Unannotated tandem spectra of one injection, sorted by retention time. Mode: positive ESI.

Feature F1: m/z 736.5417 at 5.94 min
m=57.0705 i=13, m=74.0969 i=100, m=383.1399 i=5, m=439.2021 i=7, m=495.2653 i=12, m=551.3275 i=6, m=607.3899 i=3

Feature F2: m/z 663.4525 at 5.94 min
m=55.0280 i=4, m=57.0705 i=27, m=251.0461 i=4, m=327.0775 i=46, m=383.1400 i=57, m=439.2027 i=69, m=495.2650 i=100, m=551.3274 i=35, m=607.3905 i=7

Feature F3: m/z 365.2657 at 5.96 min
m=53.9644 i=3, m=66.9937 i=3, m=82.9449 i=3, m=83.0107 i=19, m=253.1364 i=4, m=303.3061 i=4, m=303.3414 i=8, m=305.2454 i=12, m=309.1963 i=4, m=365.2654 i=100

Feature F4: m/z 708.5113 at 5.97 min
m=55.0281 i=4, m=57.0705 i=16, m=327.0769 i=18, m=383.1406 i=38, m=439.2030 i=62, m=495.2654 i=100, m=495.3499 i=3, m=551.3282 i=53, m=607.3918 i=33, m=663.4542 i=8

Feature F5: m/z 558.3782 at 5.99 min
m=57.0705 i=14, m=74.0970 i=100, m=133.1007 i=9, m=303.3129 i=3

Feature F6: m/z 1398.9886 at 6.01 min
m=159.1078 i=6, m=281.2954 i=5, m=303.3094 i=14, m=303.3500 i=10, m=327.0786 i=11, m=383.1401 i=30, m=439.2025 i=52, m=495.2649 i=100, m=544.4608 i=5, m=551.3273 i=48, m=607.3883 i=48, m=663.4540 i=42, m=703.1948 i=6, m=725.8241 i=6

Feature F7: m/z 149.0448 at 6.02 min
m=57.9749 i=27, m=65.0392 i=37, m=79.0546 i=79, m=80.9550 i=25, m=91.0578 i=65, m=121.0283 i=100, m=149.0446 i=40

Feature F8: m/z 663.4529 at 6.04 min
m=55.0280 i=4, m=57.0705 i=26, m=251.0463 i=4, m=327.0774 i=46, m=383.1399 i=54, m=439.2024 i=66, m=495.2648 i=100, m=551.3275 i=34, m=607.3903 i=7

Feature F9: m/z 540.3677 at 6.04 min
m=57.0705 i=12, m=69.0704 i=3, m=74.0969 i=100, m=133.1007 i=12, m=319.1890 i=6

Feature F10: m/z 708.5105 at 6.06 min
m=55.0278 i=3, m=57.0705 i=19, m=74.0969 i=17, m=327.0774 i=23, m=383.1399 i=46, m=439.2025 i=66, m=495.2650 i=100, m=551.3275 i=53, m=607.3899 i=34, m=663.4515 i=8

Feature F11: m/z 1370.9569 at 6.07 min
m=327.0768 i=14, m=383.1397 i=30, m=439.2026 i=59, m=495.2647 i=100, m=551.3274 i=50, m=607.3898 i=52, m=663.4525 i=36

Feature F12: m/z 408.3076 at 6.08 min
m=81.0190 i=100, m=94.0267 i=36, m=108.0421 i=8, m=122.0579 i=5, m=136.0732 i=10, m=150.0891 i=9, m=164.1047 i=7, m=178.1202 i=12, m=192.1355 i=9, m=206.1517 i=5, m=250.1770 i=32, m=266.1722 i=5, m=303.3081 i=4, m=303.3407 i=7

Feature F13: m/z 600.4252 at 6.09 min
m=57.0704 i=12, m=74.0969 i=100, m=133.1007 i=16, m=303.3279 i=11, m=409.7509 i=5, m=528.8781 i=5

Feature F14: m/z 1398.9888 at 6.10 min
m=327.0771 i=19, m=328.0793 i=5, m=383.1398 i=35, m=384.1429 i=9, m=439.2029 i=66, m=440.2065 i=28, m=495.2653 i=100, m=496.2688 i=51, m=551.3279 i=53, m=552.3312 i=32, m=607.3891 i=44, m=608.3942 i=33, m=663.4511 i=34, m=664.4566 i=26

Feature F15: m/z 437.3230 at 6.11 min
m=62.8924 i=5, m=102.1275 i=6, m=218.8154 i=19, m=218.8413 i=17, m=303.3060 i=7, m=303.3420 i=9, m=437.3235 i=100

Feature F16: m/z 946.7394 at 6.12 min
m=327.0774 i=21, m=383.1399 i=40, m=439.2026 i=58, m=495.2649 i=100, m=551.3273 i=55, m=607.3900 i=28, m=663.4529 i=6

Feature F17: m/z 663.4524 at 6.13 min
m=55.0280 i=4, m=57.0705 i=24, m=251.0465 i=4, m=327.0772 i=39, m=383.1397 i=49, m=439.2022 i=63, m=495.2645 i=100, m=551.3271 i=38, m=607.3896 i=8

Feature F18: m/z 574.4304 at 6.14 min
m=57.0704 i=11, m=58.9504 i=5, m=74.0969 i=100, m=218.8829 i=6, m=246.7312 i=5, m=289.8204 i=5, m=303.3226 i=22

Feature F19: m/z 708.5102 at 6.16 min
m=55.0278 i=3, m=57.0705 i=17, m=327.0773 i=23, m=383.1400 i=41, m=439.2025 i=62, m=495.2650 i=100, m=551.3275 i=59, m=607.3901 i=35, m=663.4519 i=8

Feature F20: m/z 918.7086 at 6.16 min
m=327.0773 i=24, m=383.1399 i=43, m=439.2025 i=61, m=495.2649 i=100, m=551.3278 i=55, m=607.3904 i=28, m=663.4511 i=5

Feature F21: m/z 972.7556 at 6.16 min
m=327.0773 i=25, m=383.1399 i=44, m=439.2024 i=62, m=495.2647 i=100, m=551.3271 i=60, m=607.3904 i=33, m=663.4509 i=7

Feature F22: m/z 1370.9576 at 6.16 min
m=327.0774 i=12, m=328.0809 i=3, m=383.1398 i=28, m=384.1446 i=9, m=439.2025 i=55, m=440.2059 i=25, m=495.2650 i=100, m=496.2686 i=52, m=551.3275 i=57, m=552.3305 i=35, m=607.3899 i=49, m=608.3936 i=39, m=663.4523 i=30, m=664.4557 i=29

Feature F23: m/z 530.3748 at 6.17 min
m=57.0705 i=12, m=74.0969 i=100, m=289.0980 i=4, m=345.1600 i=12, m=401.2230 i=33, m=457.2852 i=6

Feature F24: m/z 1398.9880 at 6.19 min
m=327.0771 i=12, m=383.1400 i=32, m=439.2028 i=56, m=495.2651 i=100, m=495.3494 i=3, m=551.3275 i=56, m=607.3903 i=55, m=663.4520 i=42

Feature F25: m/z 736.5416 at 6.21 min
m=57.0705 i=14, m=74.0969 i=100, m=383.1401 i=4, m=439.2025 i=6, m=495.2649 i=10, m=551.3275 i=5, m=607.3900 i=3

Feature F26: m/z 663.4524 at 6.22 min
m=55.0280 i=4, m=57.0705 i=26, m=251.0461 i=3, m=327.0772 i=43, m=383.1397 i=52, m=439.2022 i=67, m=495.2646 i=100, m=551.3271 i=34, m=607.3895 i=7

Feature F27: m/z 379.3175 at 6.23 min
m=57.0706 i=6, m=83.0108 i=24, m=97.1129 i=5, m=220.9731 i=15, m=379.3180 i=100

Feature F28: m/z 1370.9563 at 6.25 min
m=218.7619 i=7, m=327.0776 i=10, m=383.1400 i=23, m=439.2024 i=48, m=495.2648 i=100, m=551.3278 i=54, m=607.3900 i=52, m=663.4523 i=35

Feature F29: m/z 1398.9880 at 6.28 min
m=327.0760 i=10, m=383.1404 i=33, m=439.2025 i=54, m=495.1807 i=5, m=495.2645 i=100, m=551.3284 i=49, m=607.3901 i=50, m=663.4525 i=34, m=736.5431 i=3

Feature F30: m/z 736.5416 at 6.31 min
m=57.0705 i=15, m=74.0969 i=100, m=383.1400 i=5, m=439.2027 i=8, m=495.2648 i=10, m=551.3278 i=5, m=607.3900 i=3

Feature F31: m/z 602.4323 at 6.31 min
m=57.0705 i=11, m=74.0969 i=100, m=90.0350 i=4, m=220.2749 i=8, m=305.0924 i=4, m=355.8510 i=5, m=361.1545 i=11, m=368.0603 i=4, m=417.2191 i=19, m=473.2789 i=12

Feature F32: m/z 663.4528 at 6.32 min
m=55.0279 i=4, m=57.0705 i=29, m=251.0461 i=4, m=327.0775 i=48, m=383.1399 i=58, m=439.2026 i=70, m=495.2650 i=100, m=551.3275 i=36, m=607.3901 i=8

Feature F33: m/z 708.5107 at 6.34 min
m=55.0281 i=4, m=57.0705 i=16, m=220.2448 i=6, m=327.0778 i=20, m=383.1396 i=42, m=439.2022 i=56, m=495.1814 i=3, m=495.2649 i=100, m=551.3275 i=51, m=607.3900 i=35, m=663.4532 i=7

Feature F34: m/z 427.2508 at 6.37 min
m=197.0113 i=23, m=198.9905 i=20, m=213.0063 i=33, m=214.9855 i=57, m=229.0012 i=100, m=230.9805 i=10, m=232.9960 i=30, m=247.0118 i=33, m=248.9913 i=10, m=265.0738 i=23, m=279.0892 i=10, m=281.0689 i=25, m=297.0635 i=19, m=427.2507 i=57

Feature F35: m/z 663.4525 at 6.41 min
m=55.0280 i=4, m=57.0705 i=23, m=327.0777 i=35, m=383.1399 i=47, m=439.2029 i=66, m=495.2651 i=100, m=551.3270 i=41, m=607.3908 i=11

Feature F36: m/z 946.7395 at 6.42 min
m=93.9360 i=4, m=303.3313 i=14, m=327.0771 i=29, m=343.1200 i=4, m=383.1412 i=46, m=439.2036 i=69, m=495.2657 i=100, m=551.3275 i=54, m=607.3923 i=36, m=663.4553 i=6

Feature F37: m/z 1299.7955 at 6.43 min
m=102.9628 i=5, m=210.7822 i=6, m=303.3334 i=9, m=572.1235 i=5, m=635.9539 i=5, m=637.3494 i=100, m=638.3533 i=87, m=840.3994 i=6, m=1194.5288 i=7

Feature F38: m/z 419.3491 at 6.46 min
m=56.0627 i=4, m=57.0705 i=21, m=71.0861 i=48, m=83.0106 i=10, m=85.1017 i=18, m=149.0236 i=32, m=203.1773 i=4, m=224.0832 i=5, m=224.1035 i=4, m=236.1944 i=4, m=251.0450 i=4, m=359.3247 i=7, m=388.6798 i=4, m=419.3487 i=100

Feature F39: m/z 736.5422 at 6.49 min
m=57.0705 i=14, m=74.0969 i=100, m=383.1399 i=4, m=439.2023 i=6, m=495.2647 i=10, m=551.3281 i=6, m=607.3895 i=4

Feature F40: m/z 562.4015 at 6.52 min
m=57.0704 i=17, m=58.9302 i=5, m=74.0969 i=100, m=88.1242 i=5, m=222.8516 i=12, m=226.9876 i=7, m=433.2484 i=33, m=489.3089 i=18

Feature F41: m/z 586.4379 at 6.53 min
m=56.0778 i=5, m=57.0704 i=15, m=74.0969 i=100, m=300.1565 i=5, m=345.1601 i=22, m=401.2224 i=39, m=457.2856 i=29, m=458.3405 i=6, m=513.3411 i=6

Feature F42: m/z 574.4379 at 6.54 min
m=57.0705 i=13, m=74.0969 i=100, m=277.0981 i=7, m=333.1613 i=19, m=389.2234 i=43, m=445.2844 i=17, m=501.3474 i=6

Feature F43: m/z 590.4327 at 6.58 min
m=57.0705 i=12, m=74.0969 i=100, m=251.0458 i=8, m=307.1087 i=10, m=363.1711 i=16, m=419.2331 i=7

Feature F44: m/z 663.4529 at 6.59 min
m=55.0284 i=6, m=55.9708 i=5, m=57.0705 i=24, m=220.0761 i=26, m=244.8298 i=6, m=309.6990 i=6, m=327.0774 i=39, m=383.1402 i=52, m=422.7755 i=6, m=439.2014 i=59, m=495.2648 i=100, m=551.3280 i=42, m=607.3909 i=12, m=641.1134 i=7

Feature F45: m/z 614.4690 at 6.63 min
m=57.0704 i=11, m=74.0969 i=100, m=220.9532 i=6, m=373.1918 i=14, m=429.2548 i=30, m=485.2399 i=3, m=485.3163 i=46, m=541.3807 i=19

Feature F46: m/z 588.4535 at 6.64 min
m=57.0706 i=14, m=74.0969 i=100, m=291.1139 i=10, m=347.1759 i=17, m=403.2392 i=42, m=459.3024 i=19, m=515.3624 i=5

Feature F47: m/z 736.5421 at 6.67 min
m=57.0704 i=14, m=74.0969 i=100, m=383.1413 i=4, m=439.2020 i=6, m=495.2649 i=10, m=551.3270 i=5, m=607.3860 i=3

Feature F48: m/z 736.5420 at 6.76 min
m=57.0705 i=16, m=74.0969 i=100, m=345.1610 i=3, m=383.1410 i=3, m=439.2019 i=7, m=495.2655 i=16, m=551.3272 i=22, m=607.3898 i=13, m=663.4521 i=11

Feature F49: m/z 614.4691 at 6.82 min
m=57.0705 i=17, m=68.9509 i=4, m=74.0970 i=100, m=220.2141 i=23, m=253.2480 i=6, m=317.1292 i=11, m=373.1920 i=25, m=429.2564 i=51, m=461.8916 i=6, m=485.3197 i=31, m=541.3843 i=8, m=556.4965 i=5, m=607.8882 i=6

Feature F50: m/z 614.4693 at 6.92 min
m=57.0705 i=20, m=74.0970 i=100, m=100.9383 i=3, m=105.8494 i=3, m=220.2121 i=11, m=252.9323 i=4, m=303.3329 i=4, m=317.1288 i=15, m=373.1923 i=42, m=429.1906 i=5, m=429.2549 i=77, m=485.3183 i=41, m=497.8179 i=4, m=541.3770 i=13

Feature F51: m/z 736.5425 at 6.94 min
m=57.0706 i=15, m=74.0970 i=100, m=439.2034 i=8, m=495.2657 i=13, m=551.3280 i=23, m=607.3917 i=15, m=663.4546 i=13

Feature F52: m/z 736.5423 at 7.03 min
m=57.0705 i=13, m=74.0970 i=100, m=383.1386 i=3, m=439.2018 i=6, m=495.2652 i=12, m=551.3276 i=14, m=607.3855 i=6, m=663.4489 i=5

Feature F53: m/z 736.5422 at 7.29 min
m=57.0705 i=15, m=74.0969 i=100, m=383.1383 i=5, m=439.2005 i=8, m=495.2638 i=13, m=551.3247 i=9, m=607.3874 i=6

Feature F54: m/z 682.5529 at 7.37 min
m=57.0704 i=16, m=74.0969 i=100, m=159.0205 i=10, m=215.0823 i=14, m=224.0617 i=4, m=271.1442 i=5

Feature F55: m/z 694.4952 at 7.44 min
m=57.0704 i=12, m=74.0969 i=100, m=89.8730 i=4, m=102.1066 i=4, m=225.0124 i=10, m=225.8150 i=5, m=530.4802 i=5, m=538.1348 i=5

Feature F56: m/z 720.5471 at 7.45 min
m=57.0705 i=8, m=74.0969 i=48, m=225.0117 i=3, m=367.1426 i=4, m=403.2376 i=5, m=423.2075 i=19, m=479.2696 i=44, m=535.3325 i=100, m=591.3948 i=44, m=647.4589 i=24

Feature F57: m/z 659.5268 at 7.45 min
m=57.0704 i=15, m=74.0969 i=47, m=138.9691 i=5, m=165.1749 i=4, m=250.0616 i=6, m=303.3328 i=5, m=306.1252 i=14, m=309.9480 i=6, m=362.1876 i=29, m=418.2492 i=47, m=474.3126 i=100, m=492.3742 i=5, m=530.3740 i=55, m=586.4347 i=18

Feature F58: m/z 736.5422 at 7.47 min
m=57.0705 i=16, m=74.0969 i=100, m=383.1412 i=6, m=439.2012 i=7, m=495.2678 i=12, m=551.3250 i=6

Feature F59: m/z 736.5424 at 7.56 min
m=57.0705 i=13, m=74.0969 i=100, m=383.1395 i=4, m=439.2014 i=6, m=495.2662 i=13, m=551.3277 i=7, m=607.3909 i=5

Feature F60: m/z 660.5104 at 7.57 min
m=57.0704 i=10, m=74.0969 i=100, m=251.0464 i=12, m=307.1088 i=16, m=363.1709 i=21, m=419.2328 i=6

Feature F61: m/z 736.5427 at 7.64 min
m=57.0705 i=15, m=74.0969 i=100, m=383.1397 i=5, m=439.1986 i=10, m=495.2662 i=18, m=551.3300 i=11, m=607.3871 i=5

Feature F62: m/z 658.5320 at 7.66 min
m=54.0002 i=6, m=57.0705 i=11, m=69.0839 i=5, m=74.0970 i=100, m=142.0309 i=6, m=238.9708 i=6, m=361.1918 i=18, m=417.2533 i=21, m=473.3169 i=49, m=529.3790 i=21

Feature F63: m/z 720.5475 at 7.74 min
m=57.0704 i=15, m=74.0970 i=88, m=144.0300 i=4, m=173.9193 i=4, m=220.7837 i=4, m=225.0175 i=8, m=423.2115 i=19, m=432.7723 i=5, m=479.2692 i=33, m=535.3333 i=100, m=591.3956 i=30, m=601.7723 i=4, m=603.1993 i=4, m=705.4702 i=5

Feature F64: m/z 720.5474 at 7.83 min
m=57.0706 i=16, m=74.0969 i=86, m=303.3239 i=4, m=385.2287 i=7, m=423.2067 i=15, m=479.2700 i=38, m=535.3332 i=100, m=591.3953 i=40, m=647.4543 i=11

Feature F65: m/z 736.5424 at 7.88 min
m=57.0705 i=10, m=74.0970 i=100, m=118.1030 i=4, m=221.2321 i=13, m=249.9609 i=4, m=303.3174 i=5, m=439.2012 i=7, m=456.1338 i=4, m=495.2643 i=11, m=551.3246 i=7, m=607.3853 i=5, m=713.8627 i=4

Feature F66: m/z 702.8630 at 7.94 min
m=50.8968 i=6, m=90.9771 i=63, m=96.9481 i=6, m=158.9638 i=59, m=226.9510 i=100, m=303.3277 i=8, m=445.1225 i=5

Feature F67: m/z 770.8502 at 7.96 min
m=90.9769 i=76, m=145.9058 i=4, m=158.9638 i=71, m=189.2126 i=4, m=226.9511 i=100, m=279.2312 i=4, m=294.9393 i=5, m=306.8218 i=4, m=362.9237 i=14, m=509.6181 i=4, m=509.7667 i=4

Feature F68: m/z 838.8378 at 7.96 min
m=90.9770 i=40, m=158.9639 i=46, m=220.2687 i=9, m=226.9258 i=4, m=226.9512 i=100, m=294.9391 i=6, m=362.9273 i=17, m=430.9113 i=5

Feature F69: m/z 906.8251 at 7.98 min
m=90.9771 i=44, m=158.9640 i=49, m=226.9513 i=100, m=294.9388 i=5, m=362.9256 i=22, m=430.9138 i=8

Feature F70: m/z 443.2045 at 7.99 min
m=90.9769 i=6, m=96.9482 i=3, m=134.9290 i=3, m=142.9384 i=28, m=147.8318 i=3, m=302.8275 i=3, m=303.3092 i=6, m=303.3490 i=5, m=316.2421 i=3, m=363.2530 i=3, m=443.2041 i=100

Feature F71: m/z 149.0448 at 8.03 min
m=51.9680 i=31, m=67.0297 i=42, m=75.0264 i=39, m=91.0576 i=100, m=121.0281 i=77, m=122.0714 i=56, m=149.0442 i=56

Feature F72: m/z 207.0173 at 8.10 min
m=115.9642 i=100, m=116.9717 i=10, m=133.9746 i=58, m=156.9898 i=4, m=165.1133 i=6, m=165.9904 i=3, m=184.0013 i=13

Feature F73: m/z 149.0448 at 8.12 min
m=63.9279 i=13, m=65.0391 i=21, m=73.0473 i=40, m=75.0268 i=20, m=91.0577 i=100, m=92.0862 i=13, m=93.0367 i=32, m=116.9714 i=15, m=121.0285 i=36, m=149.0445 i=50

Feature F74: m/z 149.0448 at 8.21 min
m=65.0390 i=20, m=73.0472 i=30, m=75.0267 i=30, m=91.0578 i=100, m=93.0368 i=44, m=121.0284 i=56, m=149.0446 i=53

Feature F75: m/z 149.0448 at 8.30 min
m=73.0471 i=35, m=75.0267 i=30, m=91.0578 i=100, m=93.0368 i=39, m=105.1130 i=12, m=121.0283 i=44, m=121.0386 i=12, m=121.9663 i=14, m=149.0444 i=41

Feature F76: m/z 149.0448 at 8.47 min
m=65.0392 i=13, m=73.0472 i=46, m=75.0267 i=26, m=85.9271 i=12, m=91.0576 i=100, m=93.0367 i=52, m=107.9061 i=14, m=115.9697 i=29, m=121.0285 i=34, m=149.0447 i=56

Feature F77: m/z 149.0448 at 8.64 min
m=65.0391 i=12, m=73.0473 i=45, m=75.0265 i=33, m=91.0578 i=100, m=93.0366 i=36, m=107.9058 i=17, m=115.9699 i=27, m=116.9662 i=16, m=117.9639 i=9, m=121.0285 i=25, m=121.0392 i=10, m=138.9739 i=11, m=138.9866 i=13, m=149.0448 i=49

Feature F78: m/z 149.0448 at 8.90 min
m=65.0390 i=9, m=73.0472 i=30, m=75.0266 i=25, m=79.9494 i=12, m=86.0276 i=8, m=91.0578 i=100, m=93.0370 i=51, m=107.9059 i=18, m=108.9827 i=9, m=115.9697 i=14, m=121.0284 i=28, m=121.0639 i=10, m=143.9274 i=15, m=149.0444 i=54

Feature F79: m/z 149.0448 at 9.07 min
m=73.0474 i=39, m=75.0268 i=28, m=91.0579 i=100, m=93.0372 i=41, m=93.0703 i=10, m=115.9704 i=17, m=116.9660 i=14, m=121.0284 i=29, m=124.0062 i=7, m=149.0446 i=58

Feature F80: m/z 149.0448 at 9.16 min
m=73.0474 i=46, m=75.0265 i=23, m=79.9490 i=9, m=91.0577 i=100, m=93.0371 i=44, m=107.9057 i=9, m=115.9702 i=21, m=120.0265 i=7, m=121.0286 i=27, m=131.0328 i=8, m=149.0448 i=59

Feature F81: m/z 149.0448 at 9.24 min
m=57.9498 i=8, m=65.0392 i=12, m=73.0472 i=33, m=74.0971 i=8, m=75.0266 i=26, m=91.0578 i=100, m=93.0370 i=54, m=115.9697 i=15, m=116.9664 i=15, m=121.0284 i=28, m=121.0388 i=14, m=143.9768 i=8, m=144.0954 i=8, m=149.0447 i=54

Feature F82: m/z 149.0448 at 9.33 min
m=51.0263 i=6, m=65.0390 i=10, m=73.0473 i=35, m=75.0266 i=17, m=91.0577 i=100, m=93.0371 i=55, m=107.9065 i=13, m=115.9703 i=25, m=121.0283 i=25, m=121.0659 i=9, m=131.0323 i=7, m=149.0445 i=46

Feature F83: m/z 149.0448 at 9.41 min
m=65.0393 i=10, m=73.0473 i=40, m=75.0266 i=31, m=79.0543 i=10, m=91.0578 i=100, m=93.0372 i=50, m=115.9699 i=14, m=121.0285 i=22, m=149.0450 i=62

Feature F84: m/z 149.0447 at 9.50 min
m=62.9905 i=7, m=73.0472 i=36, m=75.0266 i=20, m=91.0578 i=100, m=93.0373 i=37, m=115.9698 i=15, m=121.0285 i=25, m=121.0390 i=9, m=149.0444 i=54

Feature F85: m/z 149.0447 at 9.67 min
m=73.0473 i=41, m=75.0266 i=28, m=91.0577 i=100, m=93.0370 i=50, m=116.9658 i=9, m=121.0284 i=32, m=121.0646 i=12, m=131.0327 i=10, m=149.0447 i=58

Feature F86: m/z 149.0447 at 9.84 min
m=73.0473 i=41, m=75.0266 i=31, m=91.0577 i=100, m=93.0371 i=45, m=112.9781 i=8, m=115.9707 i=12, m=116.9662 i=14, m=121.0285 i=26, m=149.0442 i=56

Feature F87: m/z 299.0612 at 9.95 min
m=62.0238 i=5, m=73.0472 i=8, m=91.0577 i=20, m=233.1227 i=6, m=268.9955 i=14, m=283.0260 i=10, m=285.0276 i=47, m=299.0608 i=100

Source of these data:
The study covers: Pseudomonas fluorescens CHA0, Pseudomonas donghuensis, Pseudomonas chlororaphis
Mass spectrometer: Q Exactive HF
Preparation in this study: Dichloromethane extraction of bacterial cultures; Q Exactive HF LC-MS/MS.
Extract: dichloromethane
Title: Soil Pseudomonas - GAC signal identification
